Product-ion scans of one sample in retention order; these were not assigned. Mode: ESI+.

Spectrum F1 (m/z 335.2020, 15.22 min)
- large [over 20%]: 81.0698 91.0551 93.0684 95.0844 105.0688 107.0842 109.1010 135.1177 145.1004 163.1109 173.0983 191.1056
- medium [5 to 20%]: 192.1084 209.1525

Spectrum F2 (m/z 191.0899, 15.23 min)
- large [over 20%]: 79.0546 81.0680 91.0534 93.0696 105.0709 107.0489 117.0684 119.0852 130.0825 135.0447 145.1002 147.0789
- medium [5 to 20%]: 77.0376 129.0699

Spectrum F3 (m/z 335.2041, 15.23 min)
- large [over 20%]: 91.0551 105.0698 109.1020 145.1010 173.0932 191.1058
- medium [5 to 20%]: 81.0701 95.0855 107.0852 121.0990 135.0435 135.1179 163.1115 209.1522

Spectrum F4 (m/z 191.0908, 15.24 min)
- large [over 20%]: 79.0541 91.0538 93.0697 105.0698 117.0696 119.0839 130.0773 135.0446 145.1002
- medium [5 to 20%]: 77.0383 81.0686 103.0517 115.0547 147.0790

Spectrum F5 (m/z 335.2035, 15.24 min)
- large [over 20%]: 105.0704 109.1013 145.1008 191.1055
- medium [5 to 20%]: 91.0543 93.0709 95.0864 107.0847 135.1162 147.0799 147.1149 163.1123 173.0959 209.1554

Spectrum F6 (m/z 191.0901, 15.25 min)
- large [over 20%]: 77.0389 79.0533 91.0538 93.0696 103.0526 105.0700 117.0701 119.0863 130.0770 135.0432 145.1001
- medium [5 to 20%]: 95.0459 107.0479 115.0541

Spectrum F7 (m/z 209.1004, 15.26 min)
- large [over 20%]: 79.0526 81.0698 91.0537 93.0705 105.0684 117.0688 119.0863 135.0435 145.1018 149.0570
- medium [5 to 20%]: 107.0843 131.0823 135.1165 191.1050

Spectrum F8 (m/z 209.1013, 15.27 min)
- large [over 20%]: 79.0533 91.0555 105.0713 117.0701 135.0441 145.1022
- medium [5 to 20%]: 81.0698 93.0703 107.0473 119.0865 130.0773 146.1030 147.0789 191.1031

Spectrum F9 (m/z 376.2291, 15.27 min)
- large [over 20%]: 91.0542 109.1004 147.1171 191.1071 299.2045
- medium [5 to 20%]: 100.0738 105.0679 121.1007 133.1006 149.0623 163.1110 168.1338 173.0913 192.1088

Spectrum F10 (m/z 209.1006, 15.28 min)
- large [over 20%]: 79.0538 81.0687 91.0536 93.0702 105.0694 107.0494 117.0693 135.0441 145.1018
- medium [5 to 20%]: 67.0550 85.0637 119.0869 130.0772 147.0798

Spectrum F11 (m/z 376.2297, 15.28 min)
- large [over 20%]: 107.0854 147.1165 191.1069 299.1964
- medium [5 to 20%]: 91.0529 109.1021 133.1068 135.0446 145.0996 147.0756 163.1093 168.1392 192.1090 209.1094

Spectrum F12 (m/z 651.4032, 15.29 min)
- large [over 20%]: 191.1071 209.1149
- medium [5 to 20%]: 91.0523 105.0665 145.1022 147.1191 161.1047 163.1124 173.0956 192.1096 273.2620 299.2004 407.3205 597.3716

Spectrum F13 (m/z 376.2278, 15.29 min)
- large [over 20%]: 109.1011 145.1000 191.1074
- medium [5 to 20%]: 91.0537 100.0750 105.0707 107.0852 131.0820 133.0992 147.1190 161.0954 163.1107 168.1371 299.2006

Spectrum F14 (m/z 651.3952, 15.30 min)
- large [over 20%]: 191.1078 209.1142
- medium [5 to 20%]: 123.0778 133.0993 135.1148 145.1013 147.1127 173.1361 192.1131 210.1195 315.1868 317.2101 425.3021 615.4109

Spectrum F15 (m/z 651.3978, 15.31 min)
- large [over 20%]: 191.1051 209.1127
- medium [5 to 20%]: 107.0826 135.0425 145.0990 173.0959 192.1074 299.1898 315.1982 317.2044 407.2810 615.4040 616.4321
- small [up to 5%]: 299.2624

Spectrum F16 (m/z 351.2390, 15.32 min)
- large [over 20%]: 91.0574 145.0998 173.0949 191.1065
- medium [5 to 20%]: 79.0562 93.0682 105.0718 109.1026 121.0978 133.0992 163.1111 192.1065 209.1500 299.1974

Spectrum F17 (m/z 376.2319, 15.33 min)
- large [over 20%]: 145.0999 191.1059
- medium [5 to 20%]: 91.0558 105.0700 107.0825 109.1013 133.1063 135.1173 147.1157 163.1105 173.0916 192.1129 209.1181 299.2001

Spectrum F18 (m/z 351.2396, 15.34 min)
- large [over 20%]: 91.0557 145.0996 191.1076
- medium [5 to 20%]: 95.0835 131.0865 133.1010 135.1156 147.1120 163.1094 173.0935 191.1631 192.1047 209.1569 299.1984

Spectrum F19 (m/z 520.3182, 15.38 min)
- large [over 20%]: 104.1066 184.0739
- medium [5 to 20%]: 105.1102 185.0731 258.0995
- small [up to 5%]: 86.0964

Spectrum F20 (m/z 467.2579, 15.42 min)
- large [over 20%]: 147.0438
- medium [5 to 20%]: 148.0485 165.0539 257.2253
- small [up to 5%]: 79.0532 95.0844 105.0692 109.1020 133.0982 137.1333 145.0981 147.1178 161.1311 173.1323

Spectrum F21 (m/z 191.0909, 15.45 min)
- large [over 20%]: 79.0539 91.0542 93.0679 105.0700 107.0477 117.0697 119.0848 130.0782 135.0440 145.0996
- medium [5 to 20%]: 77.0368 81.0686 107.0826 147.0829

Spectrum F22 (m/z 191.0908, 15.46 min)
- large [over 20%]: 79.0540 91.0540 93.0713 105.0724 107.0469 117.0699 129.0691 130.0791 135.0445 145.1000
- medium [5 to 20%]: 81.0694 119.0848 131.0862 147.0773

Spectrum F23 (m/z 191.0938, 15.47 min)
- large [over 20%]: 79.0541 91.0545 93.0696 105.0697 117.0695 119.0881 135.0439 145.1015
- medium [5 to 20%]: 77.0383 81.0691 107.0476 130.0760 146.1017 147.0797

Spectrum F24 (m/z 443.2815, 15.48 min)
- large [over 20%]: 69.0321 83.0478 85.0271 95.0846 99.0422 111.0433 129.0546 135.1139 147.0639 165.0759 261.2210
- medium [5 to 20%]: 81.0698 107.0848 109.1012

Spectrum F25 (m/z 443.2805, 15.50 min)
- large [over 20%]: 67.0528 69.0325 81.0693 83.0491 85.0285 95.0846 99.0442 109.1020 111.0444 129.0543 135.1159 147.0654 165.0777 261.2227

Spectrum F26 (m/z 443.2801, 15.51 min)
- large [over 20%]: 67.0557 69.0330 81.0698 83.0488 95.0855 99.0468 109.1013 111.0432 121.1004 129.0548 147.0663 165.0736 261.2192
- medium [5 to 20%]: 149.1355

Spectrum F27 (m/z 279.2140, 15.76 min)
- large [over 20%]: 67.0537 81.0696 95.0849 109.0996
- medium [5 to 20%]: 65.0381 68.0571 69.0673 79.0527 93.0695 96.0916 97.0632 121.1022 123.1176 137.1347

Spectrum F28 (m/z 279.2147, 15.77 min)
- large [over 20%]: 67.0535 81.0698 95.0854 109.1012
- medium [5 to 20%]: 68.0554 79.0547 82.0728 93.0703 96.0890 105.0697 107.0853 123.1183 135.1151 149.1324

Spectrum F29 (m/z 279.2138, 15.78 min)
- large [over 20%]: 67.0540 81.0695 95.0858
- medium [5 to 20%]: 69.0687 79.0539 82.0710 83.0840 93.0695 96.0909 107.0868 109.1013 121.1028 123.1166 149.1323

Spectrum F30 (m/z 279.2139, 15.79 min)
- large [over 20%]: 67.0547 81.0689 95.0858 109.1010
- medium [5 to 20%]: 69.0685 79.0544 82.0732 83.0837 85.0633 93.0695 107.0838 121.1023 123.1160 149.1332

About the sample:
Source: Eremophila arenaria
MS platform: micrOTOF-Q II
Study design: Leaf extracts of 291 species and subspecies of the plant tribe Myoporeae, mainly Eremophila, were profiled by untargeted LC-MS/MS to build a molecular network of chemical diversity. Samples are grouped by phylogenetic clade, leaf traits, pollination, distribution and traditional use. Pooled QC samples are included.
Material: leaf extract
Phylogenetic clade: h
Setting: eremean
Study: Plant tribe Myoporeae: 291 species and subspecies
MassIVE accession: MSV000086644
